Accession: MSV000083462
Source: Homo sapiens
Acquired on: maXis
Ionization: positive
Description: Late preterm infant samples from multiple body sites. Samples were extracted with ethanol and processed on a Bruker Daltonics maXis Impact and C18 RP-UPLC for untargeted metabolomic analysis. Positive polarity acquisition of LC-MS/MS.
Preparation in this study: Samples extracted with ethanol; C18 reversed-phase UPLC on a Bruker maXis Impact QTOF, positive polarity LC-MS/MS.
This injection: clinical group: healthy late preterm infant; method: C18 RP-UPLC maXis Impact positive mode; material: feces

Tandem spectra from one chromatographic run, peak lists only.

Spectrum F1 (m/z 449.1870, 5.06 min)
Ion m/z	RelativeIntensity
449.187	9999
333.100	2719
334.105	450
379.308	355
446.256	347
213.167	338
447.291	319
397.317	316
159.120	207
133.104	194
147.118	190
255.213	183
109.103	181
177.095	175
446.302	157
429.308	143
121.104	130
171.119	127

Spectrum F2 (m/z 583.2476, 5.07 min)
Ion m/z	RelativeIntensity
583.247	9999
523.226	6782
463.203	3271
201.131	2529
143.088	2375
403.178	2085
524.225	1976
343.159	1577
337.112	1521
267.159	1103
464.206	939
261.156	914
117.072	711
404.183	690
159.117	683
525.229	655
283.140	511
581.364	480

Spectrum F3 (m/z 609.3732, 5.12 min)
Ion m/z	RelativeIntensity
415.327	9999
397.316	4731
337.110	4582
416.329	2983
379.307	2790
398.320	1974
433.337	1959
141.021	1916
434.343	773
269.192	736
177.131	688
380.311	639
338.113	573
97.065	466
267.175	448
607.359	414
417.327	411
127.114	409

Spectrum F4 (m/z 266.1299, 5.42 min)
Ion m/z	RelativeIntensity
219.055	9999
237.067	8178
201.045	3149
208.998	3117
167.059	3091
149.050	2744
207.057	2314
146.997	2290
144.982	2091
190.988	2081
128.987	1972
162.992	1963
165.007	1821
172.977	1645
114.008	1638
110.978	1632
140.007	1540
126.008	1476

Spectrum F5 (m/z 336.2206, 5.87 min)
Ion m/z	RelativeIntensity
336.219	9999
105.033	9363
149.058	6221
215.022	4601
294.240	4236
89.022	3689
150.061	2642
149.132	2574
93.069	2529
276.230	2347
81.070	2186
109.099	1890
106.038	1822

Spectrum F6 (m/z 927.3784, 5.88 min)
Ion m/z	RelativeIntensity
927.377	9999
867.357	2337
868.360	969
807.334	649
808.340	341
425.230	296
365.212	285
747.326	265
869.364	254
687.294	242
305.189	186
748.311	127
366.208	126
247.142	113
306.190	107
426.233	83
485.248	80
486.248	78

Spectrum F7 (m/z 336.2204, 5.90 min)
Ion m/z	RelativeIntensity
336.219	9999
149.059	7105
105.035	6616
215.020	4785
153.136	4571
89.022	4329
150.062	3902
294.240	3811
197.008	3536
105.070	2379

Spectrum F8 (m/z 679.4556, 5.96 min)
Ion m/z	RelativeIntensity
365.133	9999
679.455	9599
337.101	3242
366.136	2014
338.107	1086
335.214	683
367.139	512
677.441	459
363.120	422
367.204	418
501.353	344
677.379	263
365.229	260
336.219	206

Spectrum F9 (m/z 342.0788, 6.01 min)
Ion m/z	RelativeIntensity
105.033	9999
149.058	6777
283.024	2099
238.997	2070
150.982	1854
212.981	1822
163.074	1571
195.008	1280
168.992	903
230.993	834
106.037	778
95.048	659
150.061	600
265.008	558
194.972	449
284.028	406
240.001	397
257.009	370

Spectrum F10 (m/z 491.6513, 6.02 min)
Ion m/z	RelativeIntensity
334.093	9999
149.058	5991
105.033	3940
475.101	2780
335.096	1238
371.076	1208
215.020	1045
389.087	934
285.061	877
476.105	783
197.010	638
150.061	615
267.051	615
179.000	345
106.036	322
345.060	317
273.074	248
372.079	237

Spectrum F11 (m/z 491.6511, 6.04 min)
Ion m/z	RelativeIntensity
334.093	9999
149.058	6298
105.032	3940
475.101	2798
371.076	1250
335.095	1202
215.020	1147
389.087	967
285.061	960
476.105	803
150.061	621
197.010	612
267.051	611
178.999	364
345.061	333
106.036	319
372.080	265
273.074	251

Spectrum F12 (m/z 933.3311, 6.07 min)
Ion m/z	RelativeIntensity
619.217	9999
620.221	3506
637.227	1163
621.219	1100
469.042	816
638.230	451
622.216	221

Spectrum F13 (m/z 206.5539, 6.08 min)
Ion m/z	RelativeIntensity
105.033	9999
197.009	5703
178.999	3657
95.049	3000
160.990	1470
77.039	1438
106.035	856
150.986	818
116.998	571
168.992	522

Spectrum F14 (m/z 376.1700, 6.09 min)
Ion m/z	RelativeIntensity
149.057	9999
105.032	2208
150.061	1052

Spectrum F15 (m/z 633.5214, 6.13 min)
Ion m/z	RelativeIntensity
149.058	9999
337.100	8573
281.243	1954
338.102	1921
319.218	1594
299.255	1448
263.232	1046
150.061	980
317.201	677
245.221	639
300.257	498
320.224	453
334.095	443
318.294	407
319.189	402
155.140	381
339.107	378
282.249	355

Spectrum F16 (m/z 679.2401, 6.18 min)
Ion m/z	RelativeIntensity
365.129	9999
337.099	5122
366.133	2373
338.103	1055
501.348	515
367.135	406
387.070	341
677.439	318
405.080	300

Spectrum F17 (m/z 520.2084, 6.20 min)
Ion m/z	RelativeIntensity
149.057	9999
184.070	1503
105.031	1111
150.060	872
193.083	660
337.122	412
99.043	231
517.372	229

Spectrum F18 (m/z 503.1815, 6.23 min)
Ion m/z	RelativeIntensity
149.057	9999
105.032	1625
150.060	1171
373.220	455
282.078	438
99.042	339
337.123	330
501.339	312
193.083	275

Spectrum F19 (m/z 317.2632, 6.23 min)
Ion m/z	RelativeIntensity
149.057	9999
105.032	3879
150.060	1099
106.036	315
95.084	290
109.099	204

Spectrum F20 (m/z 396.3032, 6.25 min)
Ion m/z	RelativeIntensity
85.027	9999
396.303	9662
144.098	2893
95.083	1516
107.083	1297
209.115	1029
277.100	1014
373.214	920
215.022	905
109.098	746
149.056	731
197.010	716
133.094	711
217.191	676
147.114	656
235.199	627
161.128	612
105.031	607

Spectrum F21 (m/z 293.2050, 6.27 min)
Ion m/z	RelativeIntensity
293.206	9999
151.109	5688
197.008	1457
215.019	1203
121.063	802
105.033	776
95.047	767
152.112	696
275.194	483
178.999	430
105.069	413
95.085	369
149.093	351
165.125	345
192.997	345
79.052	331
237.143	331
249.060	316

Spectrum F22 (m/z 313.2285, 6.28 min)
Ion m/z	RelativeIntensity
149.057	9999
105.032	3911
313.228	1043
150.060	569
293.206	319
106.035	229

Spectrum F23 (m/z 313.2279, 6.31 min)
Ion m/z	RelativeIntensity
149.057	9999
105.032	3571
313.229	2254
293.204	564
150.059	508

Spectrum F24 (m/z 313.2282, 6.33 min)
Ion m/z	RelativeIntensity
149.056	9999
105.031	3718
313.227	2189
150.060	546
293.205	464

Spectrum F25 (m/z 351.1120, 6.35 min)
Ion m/z	RelativeIntensity
351.111	9999
89.057	1272
151.110	1078
105.031	1042
195.118	1016
133.085	1001
91.052	771
161.127	608
107.081	490
109.096	460
85.100	439
285.061	424
349.231	419
119.084	414
135.116	414
178.995	398

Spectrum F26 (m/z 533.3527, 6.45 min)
Ion m/z	RelativeIntensity
149.056	9999
533.355	4353
193.081	1081
105.031	1003
150.059	949
531.351	479
351.135	302
113.056	300

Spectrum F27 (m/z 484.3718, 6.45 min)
Ion m/z	RelativeIntensity
429.290	9999
133.083	8007
149.055	6796
89.056	6454
309.291	6020
447.303	5390
401.291	5341
437.173	4804
95.083	4514
109.099	4465
175.144	4126
419.171	3884
233.149	3835
327.198	3786

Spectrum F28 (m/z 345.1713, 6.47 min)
Ion m/z	RelativeIntensity
345.171	9999
163.071	7314
105.030	6996
289.109	3432
233.049	2121
106.035	737
215.039	665
145.101	506
290.116	386
95.085	382
164.074	334
189.161	300
176.987	289

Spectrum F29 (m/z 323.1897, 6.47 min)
Ion m/z	RelativeIntensity
136.996	9999
155.006	1290
109.002	1078
211.067	366
137.998	276

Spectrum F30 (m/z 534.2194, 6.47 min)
Ion m/z	RelativeIntensity
149.056	9999
105.032	1080
150.059	866
193.080	809
531.354	431
113.056	287
351.135	244
532.356	233
347.103	222
